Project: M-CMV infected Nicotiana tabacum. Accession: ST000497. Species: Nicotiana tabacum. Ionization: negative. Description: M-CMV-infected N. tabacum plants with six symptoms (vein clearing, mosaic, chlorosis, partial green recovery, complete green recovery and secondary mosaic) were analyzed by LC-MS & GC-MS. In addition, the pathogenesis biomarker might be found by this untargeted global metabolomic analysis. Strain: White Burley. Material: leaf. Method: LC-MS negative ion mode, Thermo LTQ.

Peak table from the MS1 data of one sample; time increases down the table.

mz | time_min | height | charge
150.1 | 1.23 | 6.7e3 | -
242.0 | 1.25 | 8.7e3 | 1
244.0 | 1.27 | 1.2e4 | 1
297.1 | 1.28 | 7.0e3 | 1
208.0 | 1.29 | 5.5e3 | -
500.2 | 1.33 | 9.4e3 | 1
243.0 | 1.37 | 2.0e5 | 1
487.0 | 1.37 | 1.9e4 | -
111.1 | 1.37 | 1.3e4 | -
283.2 | 1.37 | 9.0e3 | 1
288.9 | 1.37 | 7.9e3 | 1
306.0 | 1.38 | 3.2e4 | 1
279.0 | 1.38 | 1.4e4 | 1
281.1 | 1.38 | 5.3e3 | -
377.0 | 1.38 | 1.4e4 | 1
191.0 | 1.38 | 1.2e4 | 1
133.0 | 1.39 | 5.9e5 | 1
130.2 | 1.40 | 2.5e4 | 1
341.1 | 1.41 | 5.5e3 | 1
218.0 | 1.43 | 7.9e4 | 1
237.0 | 1.43 | 1.0e4 | 1
243.0 | 1.44 | 5.9e4 | 1
346.1 | 1.45 | 4.0e4 | 1
501.2 | 1.53 | 5.9e3 | 1
385.1 | 1.57 | 4.2e4 | 1
282.1 | 1.58 | 2.6e4 | -
134.0 | 1.60 | 2.4e5 | 1
197.0 | 1.60 | 3.2e4 | 1
293.1 | 1.60 | 1.1e4 | 1
260.9 | 1.61 | 1.7e4 | 1
282.0 | 1.62 | 1.3e4 | -
232.1 | 1.62 | 6.3e3 | -
293.1 | 1.66 | 1.2e4 | 1
446.2 | 1.66 | 6.9e3 | 1
430.2 | 1.69 | 1.2e4 | 1
330.2 | 1.72 | 1.5e4 | 1
328.1 | 1.72 | 5.6e3 | 1
136.0 | 1.73 | 9.3e3 | -
187.1 | 1.74 | 9.2e3 | 1
339.1 | 1.77 | 9.2e3 | 1
263.2 | 1.78 | 5.5e3 | -
251.0 | 1.80 | 1.3e4 | 1
307.1 | 1.80 | 1.3e4 | 1
504.2 | 1.81 | 6.7e3 | 1
354.8 | 1.87 | 9.0e3 | 1
504.2 | 1.88 | 5.4e3 | 1
172.1 | 1.92 | 1.6e5 | 1
171.1 | 1.92 | 8.4e4 | -
170.1 | 1.92 | 5.3e4 | -
146.0 | 1.92 | 5.3e3 | -
169.1 | 1.93 | 1.7e4 | -
337.1 | 1.93 | 1.5e4 | 1
164.0 | 1.95 | 6.4e4 | -
186.1 | 2.02 | 1.7e4 | -
367.2 | 2.14 | 1.3e4 | 1
188.0 | 2.15 | 6.1e3 | 1
648.4 | 2.16 | 2.1e4 | 1
254.1 | 2.16 | 1.5e4 | -
455.3 | 2.16 | 5.4e3 | 1
208.1 | 2.17 | 1.0e6 | 1
417.1 | 2.17 | 1.9e5 | 1
207.1 | 2.17 | 8.6e4 | -
416.3 | 2.17 | 5.1e4 | -
625.9 | 2.17 | 1.8e4 | 1
439.3 | 2.17 | 1.4e4 | 1
647.6 | 2.17 | 7.9e3 | -
415.2 | 2.18 | 7.1e3 | -
203.1 | 2.19 | 1.8e4 | 1
307.2 | 2.26 | 9.1e3 | 1
368.0 | 2.29 | 3.4e4 | 1
337.2 | 2.29 | 6.6e3 | 1
307.2 | 2.33 | 5.8e3 | 1
279.1 | 2.34 | 5.7e3 | 1
526.1 | 2.37 | 1.2e4 | 1
368.0 | 2.40 | 4.3e4 | 1
350.1 | 2.40 | 1.8e4 | 1
299.1 | 2.41 | 1.2e4 | 1
337.2 | 2.42 | 1.6e4 | 1
421.1 | 2.46 | 7.1e3 | 1
349.2 | 2.49 | 6.4e3 | 1
351.2 | 2.50 | 1.7e4 | 1
126.1 | 2.56 | 1.8e4 | 1
467.3 | 2.57 | 1.4e4 | 1
261.2 | 2.72 | 5.6e3 | 1
450.1 | 2.74 | 1.5e4 | 1
319.0 | 2.74 | 1.1e4 | 1
472.3 | 2.78 | 2.2e4 | 1
144.9 | 2.84 | 1.0e4 | -
686.4 | 2.92 | 2.0e4 | 1
293.1 | 2.93 | 8.3e3 | 1
198.1 | 2.93 | 1.4e6 | 1
200.0 | 2.93 | 4.5e5 | 1
396.9 | 2.93 | 1.9e5 | 1
398.8 | 2.93 | 1.2e5 | 1
419.1 | 2.93 | 1.7e4 | 1
618.2 | 2.93 | 1.5e4 | 1
600.0 | 2.93 | 1.1e4 | 1
243.9 | 2.93 | 9.6e3 | 1
282.0 | 2.93 | 8.0e3 | -
823.0 | 2.93 | 5.9e3 | -
841.0 | 2.93 | 5.7e3 | 1
396.4 | 2.94 | 4.2e4 | -
620.2 | 2.94 | 1.4e4 | 1
821.0 | 2.94 | 1.1e4 | 1
421.2 | 2.94 | 1.0e4 | 1
819.0 | 2.94 | 8.4e3 | 1
622.3 | 2.94 | 7.4e3 | 1
234.1 | 2.94 | 6.0e3 | -
467.9 | 2.95 | 2.1e4 | 1
269.1 | 2.95 | 1.3e4 | 1
470.0 | 2.95 | 7.7e3 | 1
702.3 | 2.96 | 2.5e4 | 1
855.2 | 2.98 | 6.9e3 | 1
681.0 | 2.99 | 1.7e4 | 1
92.1 | 3.01 | 5.9e3 | -
255.2 | 3.04 | 1.7e4 | 1
350.2 | 3.07 | 9.8e3 | 1
686.3 | 3.08 | 1.3e4 | 1
385.2 | 3.09 | 7.5e3 | 1
702.2 | 3.09 | 6.7e3 | 1
387.1 | 3.14 | 9.0e3 | 1
869.4 | 3.14 | 6.9e3 | 1
430.9 | 3.14 | 5.6e3 | 1
328.0 | 3.17 | 6.6e3 | 1
244.0 | 3.17 | 4.4e5 | 1
242.1 | 3.17 | 4.3e5 | 1
486.7 | 3.17 | 7.7e4 | 1
488.8 | 3.17 | 3.3e4 | 1
484.2 | 3.17 | 2.8e4 | -
486.1 | 3.17 | 1.8e4 | -
509.0 | 3.17 | 7.6e3 | 1
326.0 | 3.17 | 5.8e3 | -
485.0 | 3.18 | 3.3e4 | -
779.8 | 3.18 | 7.6e3 | 1
226.1 | 3.19 | 1.7e4 | -
777.8 | 3.19 | 7.0e3 | 1
839.4 | 3.20 | 2.0e4 | 1
229.1 | 3.21 | 1.2e4 | 1
698.3 | 3.24 | 3.1e4 | 1
535.2 | 3.25 | 2.5e4 | 1
598.1 | 3.25 | 6.1e3 | 1
381.2 | 3.27 | 6.3e3 | 1
821.3 | 3.35 | 1.1e4 | 1
417.2 | 3.36 | 6.7e3 | 1
449.3 | 3.45 | 2.8e4 | 1
837.4 | 3.46 | 6.4e3 | 1
411.0 | 3.46 | 6.3e3 | 1
484.2 | 3.52 | 8.2e4 | 1
486.2 | 3.52 | 2.9e4 | 1
299.3 | 3.53 | 2.7e4 | 1
144.1 | 3.55 | 6.9e3 | -
422.2 | 3.60 | 6.7e3 | 1
299.3 | 3.60 | 6.5e3 | 1
835.4 | 3.61 | 8.1e3 | 1
431.2 | 3.64 | 8.3e3 | 1
413.2 | 3.64 | 5.4e3 | 1
444.4 | 3.65 | 6.6e3 | 1
821.3 | 3.66 | 2.7e5 | 1
843.3 | 3.66 | 8.8e3 | 1
698.3 | 3.68 | 9.1e3 | 1
517.1 | 3.78 | 7.2e3 | 1
325.3 | 3.80 | 7.7e3 | 1
803.4 | 3.81 | 1.8e4 | 1
835.4 | 3.82 | 2.6e5 | 1
401.2 | 3.82 | 1.2e4 | 1
857.3 | 3.82 | 7.0e3 | 1
357.2 | 3.84 | 5.3e3 | -
369.1 | 3.86 | 6.7e3 | -
805.4 | 3.89 | 3.9e4 | 1
413.2 | 3.94 | 2.3e4 | 1
357.2 | 3.95 | 1.0e4 | 1
819.3 | 3.99 | 8.3e3 | 1
805.4 | 3.99 | 7.8e3 | 1
92.4 | 4.00 | 7.3e3 | -
371.3 | 4.03 | 5.8e3 | 1
285.2 | 4.06 | 6.6e3 | 1
242.2 | 4.07 | 3.2e4 | 1
156.6 | 4.14 | 5.8e4 | -
158.1 | 4.15 | 1.5e6 | 1
805.4 | 4.15 | 3.4e5 | 1
157.3 | 4.15 | 2.1e5 | -
827.4 | 4.15 | 1.2e4 | 1
402.4 | 4.15 | 9.8e3 | -
204.0 | 4.15 | 6.6e3 | -
155.2 | 4.16 | 7.8e3 | -
327.3 | 4.16 | 7.9e5 | 1
654.9 | 4.16 | 3.6e4 | 1
363.0 | 4.16 | 1.1e4 | 1
349.2 | 4.16 | 9.7e3 | 1
677.4 | 4.16 | 7.6e3 | 1
411.0 | 4.16 | 6.7e3 | 1
334.1 | 4.19 | 1.6e4 | 1
803.4 | 4.19 | 1.1e4 | 1
835.4 | 4.28 | 1.1e4 | 1
329.3 | 4.28 | 9.5e3 | 1
399.2 | 4.29 | 8.8e3 | 1
329.3 | 4.39 | 3.9e5 | 1
413.0 | 4.39 | 6.7e3 | 1
351.2 | 4.39 | 6.0e3 | 1
660.1 | 4.39 | 5.5e3 | -
659.1 | 4.40 | 5.7e3 | -
803.4 | 4.42 | 1.4e5 | 1
825.4 | 4.42 | 7.6e3 | 1
329.3 | 4.45 | 4.6e4 | 1
353.2 | 4.45 | 2.6e4 | 1
456.4 | 4.49 | 8.1e3 | 1
311.3 | 4.53 | 1.8e4 | 1
112.0 | 4.58 | 4.4e4 | -
83.0 | 4.58 | 7.0e3 | -
309.2 | 4.60 | 1.1e4 | -
579.4 | 4.63 | 5.6e3 | 1
309.2 | 4.66 | 1.8e4 | 1
508.0 | 4.69 | 9.6e3 | 1
157.1 | 4.70 | 1.6e4 | -
510.1 | 4.70 | 5.4e3 | 1
715.1 | 4.72 | 1.2e4 | 1
293.2 | 4.75 | 2.3e5 | 1
377.0 | 4.75 | 1.4e4 | 1
587.0 | 4.75 | 1.3e4 | 1
305.2 | 4.76 | 5.6e3 | 1
144.9 | 4.78 | 1.6e4 | -
508.1 | 4.83 | 2.3e4 | 1
510.1 | 4.83 | 1.3e4 | 1
447.3 | 4.83 | 9.5e3 | 1
311.2 | 4.83 | 8.1e3 | 1
483.0 | 4.89 | 1.1e4 | 1
311.3 | 4.89 | 1.0e4 | 1
197.1 | 4.89 | 7.5e3 | -
309.2 | 4.92 | 2.2e4 | 1
734.2 | 4.93 | 1.1e4 | 1
435.3 | 4.94 | 6.4e3 | 1
503.4 | 4.94 | 6.3e3 | 1
291.2 | 4.95 | 9.4e3 | -
984.7 | 4.95 | 8.1e3 | -
265.1 | 4.96 | 8.9e3 | 1
569.3 | 4.97 | 8.0e3 | 1
190.3 | 4.98 | 4.8e5 | 1
189.4 | 4.98 | 1.1e5 | -
188.4 | 4.98 | 1.4e4 | -
323.3 | 4.99 | 1.6e4 | 1
226.2 | 4.99 | 1.3e4 | -
291.2 | 4.99 | 9.2e3 | 1
171.2 | 5.00 | 8.5e3 | -
311.3 | 5.01 | 1.9e4 | 1
309.3 | 5.02 | 6.4e3 | -
250.3 | 5.02 | 5.6e3 | -
887.6 | 5.03 | 7.4e3 | -
505.4 | 5.03 | 5.6e3 | 1
337.2 | 5.04 | 3.6e4 | 1
491.5 | 5.04 | 2.4e4 | 1
385.0 | 5.04 | 9.4e3 | 1
307.3 | 5.04 | 8.7e3 | 1
365.4 | 5.04 | 5.8e3 | -
277.3 | 5.05 | 1.0e4 | -
444.2 | 5.05 | 6.0e3 | -
446.2 | 5.05 | 5.4e3 | -
430.1 | 5.07 | 1.2e4 | 1
447.3 | 5.08 | 3.0e4 | 1
396.1 | 5.09 | 9.8e3 | 1
483.1 | 5.09 | 6.4e3 | 1
365.3 | 5.10 | 8.9e3 | 1
437.4 | 5.10 | 8.3e3 | 1
194.1 | 5.11 | 6.2e3 | 1
293.3 | 5.12 | 9.2e4 | 1
291.3 | 5.12 | 6.2e4 | -
292.4 | 5.12 | 2.1e4 | -
315.3 | 5.13 | 7.3e3 | -
277.2 | 5.14 | 1.5e4 | 1
309.3 | 5.14 | 8.8e3 | 1
607.1 | 5.16 | 2.6e4 | 1
317.4 | 5.20 | 6.4e3 | -
295.4 | 5.20 | 5.3e4 | 1
321.2 | 5.20 | 3.9e4 | 1
293.4 | 5.20 | 3.4e4 | 1
635.2 | 5.20 | 2.7e4 | 1
263.4 | 5.20 | 7.4e3 | -
412.9 | 5.21 | 3.4e4 | -
458.0 | 5.21 | 1.1e4 | -
579.1 | 5.21 | 7.8e3 | 1
633.1 | 5.22 | 2.8e4 | 1
775.5 | 5.22 | 9.4e3 | 1
596.5 | 5.23 | 1.3e4 | 1
222.4 | 5.23 | 1.2e4 | -
319.4 | 5.23 | 6.8e3 | -
649.1 | 5.23 | 6.6e3 | 1
593.2 | 5.24 | 1.2e4 | -
621.2 | 5.24 | 2.4e5 | 1
199.2 | 5.24 | 5.8e4 | 1
699.2 | 5.24 | 2.6e4 | -
551.2 | 5.24 | 9.7e3 | 1
537.3 | 5.24 | 7.6e3 | 1
277.3 | 5.28 | 3.9e4 | 1
385.3 | 5.28 | 2.3e4 | 1
249.3 | 5.28 | 1.5e4 | -
355.3 | 5.28 | 5.5e3 | -
593.1 | 5.29 | 2.3e4 | 1
579.1 | 5.29 | 1.3e4 | 1
928.6 | 5.29 | 8.5e3 | 1
307.4 | 5.29 | 6.7e3 | 1
265.2 | 5.29 | 1.3e5 | 1
297.3 | 5.29 | 6.9e4 | 1
299.4 | 5.29 | 2.4e4 | 1
359.0 | 5.29 | 1.5e4 | -
929.1 | 5.29 | 1.2e4 | -
663.2 | 5.30 | 1.9e4 | 1
900.9 | 5.30 | 1.9e4 | 1
933.1 | 5.30 | 1.4e4 | 1
662.5 | 5.30 | 5.8e3 | -
860.9 | 5.30 | 5.3e3 | -
321.3 | 5.31 | 2.3e4 | 1
681.0 | 5.31 | 5.7e3 | -
635.1 | 5.31 | 5.9e5 | 1
551.2 | 5.31 | 2.4e4 | 1
238.5 | 5.31 | 1.8e4 | 1
671.3 | 5.31 | 9.7e3 | 1
697.9 | 5.31 | 6.0e3 | -
718.5 | 5.31 | 5.6e3 | -
352.4 | 5.31 | 5.6e3 | -
213.2 | 5.32 | 6.9e5 | 1
946.8 | 5.32 | 1.5e4 | 1
293.3 | 5.33 | 1.5e5 | 1
291.3 | 5.34 | 3.0e4 | 1
299.4 | 5.34 | 2.8e4 | -
323.3 | 5.34 | 5.7e3 | 1
250.4 | 5.34 | 5.3e3 | -
577.5 | 5.34 | 2.8e4 | 1
263.3 | 5.34 | 6.2e3 | -
311.3 | 5.35 | 2.0e5 | 1
593.3 | 5.35 | 5.0e4 | 1
372.9 | 5.35 | 4.9e4 | 1
309.4 | 5.35 | 2.4e4 | -
613.4 | 5.35 | 1.5e4 | 1
642.9 | 5.35 | 1.0e4 | 1
395.2 | 5.35 | 6.9e3 | 1
615.4 | 5.35 | 6.4e3 | 1
677.1 | 5.36 | 5.3e4 | 1
988.8 | 5.36 | 1.9e4 | 1
431.3 | 5.37 | 2.7e4 | 1
321.4 | 5.37 | 1.7e4 | 1
251.5 | 5.37 | 1.0e4 | -
629.4 | 5.37 | 9.9e3 | -
912.8 | 5.37 | 9.4e3 | -
481.5 | 5.37 | 8.8e3 | -
641.6 | 5.37 | 8.2e3 | -
235.4 | 5.37 | 7.9e3 | -
649.2 | 5.37 | 7.2e3 | -
841.7 | 5.37 | 6.0e3 | -
843.8 | 5.37 | 5.3e3 | 1
254.5 | 5.38 | 4.3e6 | 1
253.8 | 5.38 | 2.1e6 | -
509.4 | 5.38 | 1.6e5 | 1
508.5 | 5.38 | 1.1e5 | -
657.4 | 5.38 | 4.4e4 | 1
913.4 | 5.38 | 3.9e4 | 1
353.3 | 5.38 | 1.7e4 | 1
300.3 | 5.38 | 1.2e4 | -
753.4 | 5.38 | 8.8e3 | -
352.3 | 5.38 | 6.3e3 | -
505.4 | 5.39 | 8.7e4 | 1
473.4 | 5.39 | 9.2e3 | 1
386.5 | 5.39 | 8.1e3 | -
227.2 | 5.39 | 1.2e5 | 1
833.7 | 5.39 | 2.4e4 | 1
653.4 | 5.39 | 2.4e4 | 1
647.5 | 5.39 | 1.8e4 | 1
655.5 | 5.39 | 1.6e4 | -
683.5 | 5.39 | 9.0e3 | 1
295.2 | 5.40 | 4.7e4 | 1
861.0 | 5.40 | 1.0e4 | -
397.4 | 5.40 | 8.0e3 | -
277.3 | 5.41 | 3.8e5 | 1
635.1 | 5.41 | 1.6e4 | 1
595.5 | 5.41 | 4.1e4 | 1
669.6 | 5.41 | 1.9e4 | 1
656.8 | 5.41 | 1.4e4 | 1
520.3 | 5.41 | 1.1e4 | 1
579.5 | 5.41 | 6.6e3 | -
441.4 | 5.41 | 5.6e3 | -
770.8 | 5.41 | 5.5e3 | 1
325.3 | 5.42 | 2.5e5 | 1
386.9 | 5.42 | 4.9e4 | 1
485.3 | 5.42 | 3.5e4 | 1
221.3 | 5.42 | 1.2e4 | -
409.2 | 5.42 | 5.7e3 | -
293.3 | 5.43 | 3.5e4 | -
831.7 | 5.43 | 3.0e4 | 1
379.5 | 5.43 | 9.9e3 | 1
709.6 | 5.43 | 9.1e3 | 1
476.5 | 5.43 | 8.5e3 | 1
663.2 | 5.44 | 7.5e3 | -
329.4 | 5.44 | 6.0e3 | -
301.4 | 5.44 | 4.1e4 | 1
459.5 | 5.44 | 1.7e4 | 1
244.3 | 5.44 | 7.9e3 | 1
674.3 | 5.44 | 5.9e3 | -
653.6 | 5.45 | 1.8e4 | 1
271.4 | 5.46 | 6.7e4 | 1
433.4 | 5.46 | 6.6e4 | 1
507.4 | 5.46 | 6.4e4 | 1
485.3 | 5.46 | 3.8e4 | 1
